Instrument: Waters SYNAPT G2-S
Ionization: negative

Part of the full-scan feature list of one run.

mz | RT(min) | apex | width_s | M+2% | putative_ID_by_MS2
154.062 | 0.71 | 5.5e3 | 20 | - |
145.062 | 0.71 | 1.8e3 | 24 | - |
260.872 | 0.76 | 2.8e3 | 17 | - |
191.019 | 0.85 | 1.4e6 | 17 | 1 | C6H7O7-
111.008 | 0.85 | 7.4e5 | 13 | - |
167.020 | 0.85 | 1.7e5 | 13 | - |
173.008 | 0.85 | 7.0e4 | 13 | 1 |
129.019 | 0.85 | 6.2e4 | 17 | - |
254.979 | 0.85 | 1.9e4 | 17 | - |
147.029 | 0.85 | 9.6e3 | 20 | - |
130.998 | 0.85 | 8.5e3 | 20 | - |
175.024 | 0.85 | 5.0e3 | 17 | - |
268.994 | 0.85 | 4.3e3 | 17 | - |
224.969 | 0.85 | 4.2e3 | 17 | - |
101.024 | 0.85 | 2.4e3 | 17 | - |
418.023 | 0.85 | 1.7e3 | 29 | - |
142.050 | 0.85 | 1.7e3 | 17 | - |
216.908 | 0.91 | 3.6e4 | 20 | - |
330.838 | 0.91 | 8.8e3 | 17 | - |
194.959 | 0.91 | 4.2e3 | 12 | - |
254.854 | 0.91 | 3.0e3 | 17 | - |
339.087 | 0.91 | 2.9e3 | 28 | - |
180.911 | 0.91 | 2.8e3 | 37 | - |
243.060 | 0.91 | 2.2e3 | 17 | - |
153.030 | 0.91 | 1.4e3 | 20 | - |
310.965 | 0.99 | 2.2e4 | 15 | 5 |
435.950 | 0.99 | 9.7e3 | 15 | - |
518.951 | 0.99 | 5.7e3 | 15 | - |
540.936 | 0.99 | 5.6e3 | 12 | - |
424.895 | 0.99 | 5.4e3 | 15 | - |
430.911 | 0.99 | 4.2e3 | 12 | - |
188.985 | 0.99 | 4.0e3 | 12 | - |
348.919 | 0.99 | 3.5e3 | 20 | - |
363.875 | 0.99 | 2.1e3 | 17 | - |
452.892 | 0.99 | 2.1e3 | 12 | - |
341.895 | 0.99 | 1.7e3 | 15 | - |
152.917 | 0.99 | 1.7e3 | 20 | - |
458.940 | 0.99 | 1.5e3 | 20 | - |
227.995 | 1.04 | 8.5e4 | 20 | 4 | C8H6NO5S-
405.021 | 1.04 | 4.5e4 | 12 | 4 |
427.003 | 1.04 | 1.1e4 | 17 | - |
332.946 | 1.04 | 9.8e3 | 20 | - |
420.989 | 1.04 | 8.0e3 | 12 | - |
442.973 | 1.04 | 7.8e3 | 17 | - |
524.968 | 1.04 | 5.3e3 | 17 | - |
441.997 | 1.04 | 5.1e3 | 12 | - |
148.040 | 1.04 | 4.8e3 | 20 | - |
347.941 | 1.04 | 3.6e3 | 17 | - |
448.985 | 1.04 | 2.8e3 | 12 | - |
464.956 | 1.04 | 2.5e3 | 17 | - |
326.929 | 1.04 | 2.2e3 | 17 | - |
151.025 | 1.04 | 1.7e3 | 20 | - |
199.940 | 1.04 | 1.4e3 | 20 | - |
338.083 | 1.10 | 1.3e4 | 28 | - |
128.035 | 1.10 | 4.5e3 | 20 | - |
387.011 | 1.10 | 3.9e3 | 12 | - |
343.023 | 1.10 | 1.5e3 | 23 | - |
189.039 | 1.18 | 1.3e4 | 13 | - |
222.990 | 1.18 | 7.4e3 | 13 | - |
342.039 | 1.18 | 5.9e3 | 16 | - |
180.066 | 1.18 | 5.2e3 | 16 | - |
365.129 | 1.18 | 2.9e3 | 20 | - |
204.980 | 1.18 | 2.1e3 | 16 | - |
133.051 | 1.18 | 1.6e3 | 16 | - |
188.055 | 1.18 | 1.4e3 | 24 | - |
260.021 | 1.24 | 5.8e4 | 16 | - |
282.002 | 1.24 | 1.7e4 | 16 | - |
297.976 | 1.24 | 2.4e3 | 16 | - |
418.103 | 1.24 | 1.6e3 | 12 | - |
218.995 | 1.24 | 1.6e3 | 21 | - |
192.980 | 1.32 | 1.3e4 | 16 | - |
263.021 | 1.32 | 6.6e3 | 16 | - |
191.001 | 1.32 | 2.3e3 | 16 | - |
232.996 | 1.32 | 1.4e3 | 23 | - |
188.986 | 1.38 | 2.7e3 | 16 | - |
161.045 | 1.38 | 2.6e3 | 16 | - |
103.040 | 1.38 | 2.0e3 | 28 | - |
269.061 | 1.38 | 1.8e3 | 15 | - |
324.069 | 1.46 | 5.4e4 | 15 | - |
188.001 | 1.46 | 7.2e3 | 12 | - |
113.024 | 1.46 | 4.6e3 | 20 | - |
392.054 | 1.46 | 4.5e3 | 15 | - |
175.024 | 1.46 | 4.5e3 | 28 | - |
232.027 | 1.46 | 4.5e3 | 15 | - | C8H10NO5S-
444.016 | 1.46 | 3.5e3 | 15 | - |
346.049 | 1.46 | 2.8e3 | 15 | - |
328.041 | 1.46 | 2.1e3 | 15 | - |
382.026 | 1.46 | 1.8e3 | 20 | - |
267.071 | 1.46 | 1.7e3 | 15 | - |
203.000 | 1.46 | 1.5e3 | 15 | - |
182.045 | 1.51 | 5.9e4 | 16 | - |
138.056 | 1.51 | 3.6e4 | 16 | - |
197.044 | 1.51 | 1.5e4 | 20 | - | C9H9O5-
180.052 | 1.51 | 1.3e4 | 12 | - |
142.051 | 1.51 | 4.8e3 | 16 | - |
137.024 | 1.51 | 4.2e3 | 16 | - |
144.066 | 1.51 | 3.7e3 | 16 | - |
108.045 | 1.51 | 3.6e3 | 20 | - |
265.030 | 1.51 | 2.5e3 | 25 | - |
215.102 | 1.57 | 9.0e3 | 15 | - |
230.047 | 1.57 | 6.6e3 | 15 | - |
319.063 | 1.57 | 2.9e3 | 15 | - |
174.955 | 1.57 | 1.9e3 | 41 | - |
204.980 | 1.57 | 1.5e3 | 20 | - |
258.005 | 1.65 | 2.4e4 | 25 | 6 | C9H8NO6S-
383.114 | 1.65 | 1.5e4 | 16 | - |
164.071 | 1.65 | 4.7e3 | 16 | - |
219.076 | 1.65 | 4.3e3 | 16 | - |
382.095 | 1.65 | 2.0e3 | 41 | - |
143.034 | 1.65 | 1.6e3 | 32 | - |
283.065 | 1.71 | 5.5e3 | 32 | - |
310.112 | 1.71 | 5.4e3 | 21 | - |
315.069 | 1.71 | 1.8e3 | 33 | - |
197.044 | 1.79 | 1.1e4 | 17 | - |
253.080 | 1.79 | 9.1e3 | 20 | - |
225.086 | 1.79 | 8.9e3 | 17 | - |
147.066 | 1.79 | 6.1e3 | 24 | - |
340.063 | 1.79 | 4.4e3 | 20 | - |
167.034 | 1.79 | 3.8e3 | 33 | - |
117.055 | 1.79 | 3.7e3 | 37 | - |
165.041 | 1.79 | 3.0e3 | 24 | - |
263.021 | 1.79 | 2.7e3 | 12 | - |
216.086 | 1.79 | 2.2e3 | 25 | - |
138.030 | 1.79 | 2.0e3 | 20 | - |
299.074 | 1.79 | 1.7e3 | 12 | - |
241.974 | 1.79 | 1.7e3 | 17 | - |
359.050 | 1.79 | 1.7e3 | 33 | - |
213.087 | 1.79 | 1.6e3 | 12 | - |
309.115 | 1.84 | 9.6e3 | 25 | - |
245.112 | 1.84 | 8.0e3 | 20 | - |
164.034 | 1.84 | 4.2e3 | 20 | - |
246.042 | 1.84 | 1.8e3 | 21 | - |
173.081 | 1.84 | 1.7e3 | 25 | - |
220.974 | 1.84 | 1.7e3 | 13 | - |
359.095 | 1.84 | 1.4e3 | 24 | - |
227.996 | 1.93 | 2.0e5 | 17 | 4 | C8H6NO5S-
216.980 | 1.93 | 4.1e4 | 12 | - |
279.096 | 1.93 | 2.2e4 | 15 | - |
148.040 | 1.93 | 1.9e4 | 15 | - |
307.100 | 1.93 | 1.5e4 | 20 | - |
269.095 | 1.93 | 1.4e4 | 15 | - |
354.078 | 1.93 | 1.2e4 | 24 | - |
278.067 | 1.93 | 1.2e4 | 15 | - |
137.024 | 1.93 | 8.3e3 | 20 | - |
368.093 | 1.93 | 7.5e3 | 20 | - |
226.072 | 1.93 | 6.0e3 | 15 | - |
329.081 | 1.93 | 2.5e3 | 15 | - |
131.035 | 1.93 | 2.5e3 | 15 | - |
411.078 | 1.93 | 2.1e3 | 12 | - |
341.142 | 1.93 | 1.9e3 | 24 | - |
379.059 | 1.93 | 1.9e3 | 20 | - |
283.079 | 1.93 | 1.5e3 | 24 | - |
264.089 | 1.93 | 1.4e3 | 12 | - |
242.011 | 1.98 | 1.4e6 | 20 | - | C9H8NO5S-
324.068 | 1.98 | 2.1e5 | 12 | - |
162.055 | 1.98 | 5.3e4 | 20 | - | C9H8NO2-
246.990 | 1.98 | 2.8e4 | 17 | - |
233.010 | 1.98 | 1.6e4 | 17 | - |
147.032 | 1.98 | 1.5e4 | 17 | - |
363.160 | 1.98 | 9.1e3 | 16 | - |
343.062 | 1.98 | 9.1e3 | 12 | - |
193.034 | 1.98 | 7.8e3 | 17 | - |
160.040 | 1.98 | 5.2e3 | 20 | - |
232.974 | 1.98 | 4.7e3 | 17 | - |
246.006 | 1.98 | 3.8e3 | 15 | - |
125.024 | 1.98 | 3.2e3 | 20 | - |
143.071 | 1.98 | 1.9e3 | 25 | - |
389.104 | 1.98 | 1.8e3 | 24 | - |
342.125 | 1.98 | 1.3e3 | 25 | - |
375.124 | 2.04 | 1.6e5 | 16 | - |
361.145 | 2.04 | 7.9e4 | 12 | - |
230.011 | 2.04 | 4.9e4 | 16 | - | C8H8NO5S-
230.995 | 2.04 | 4.8e4 | 20 | - |
284.122 | 2.04 | 2.9e4 | 12 | - |
267.095 | 2.04 | 2.1e4 | 12 | - |
227.102 | 2.04 | 2.1e4 | 12 | - |
330.024 | 2.04 | 1.1e4 | 12 | - |
150.055 | 2.04 | 1.0e4 | 29 | - |
145.050 | 2.04 | 7.5e3 | 20 | - |
224.054 | 2.04 | 6.8e3 | 29 | - |
151.040 | 2.04 | 6.8e3 | 34 | - |
292.083 | 2.04 | 5.6e3 | 16 | - |
281.111 | 2.04 | 5.4e3 | 12 | - |
341.082 | 2.04 | 3.1e3 | 25 | - |
389.085 | 2.04 | 2.7e3 | 29 | - |
189.076 | 2.04 | 2.5e3 | 24 | - |
187.060 | 2.04 | 2.4e3 | 17 | - |
431.148 | 2.04 | 2.1e3 | 17 | - |
347.083 | 2.04 | 1.8e3 | 32 | - |
393.133 | 2.04 | 1.8e3 | 24 | - |
290.066 | 2.04 | 1.7e3 | 12 | - |
229.117 | 2.04 | 1.4e3 | 41 | - |
188.985 | 2.13 | 7.4e5 | 20 | - | C6H5O5S-
144.045 | 2.13 | 2.7e4 | 17 | - |
285.142 | 2.13 | 1.4e4 | 12 | - |
415.154 | 2.13 | 1.1e4 | 25 | - |
417.169 | 2.13 | 9.6e3 | 32 | - |
162.021 | 2.13 | 4.3e3 | 33 | - |
379.155 | 2.13 | 3.6e3 | 41 | - |
347.094 | 2.13 | 3.1e3 | 16 | - |
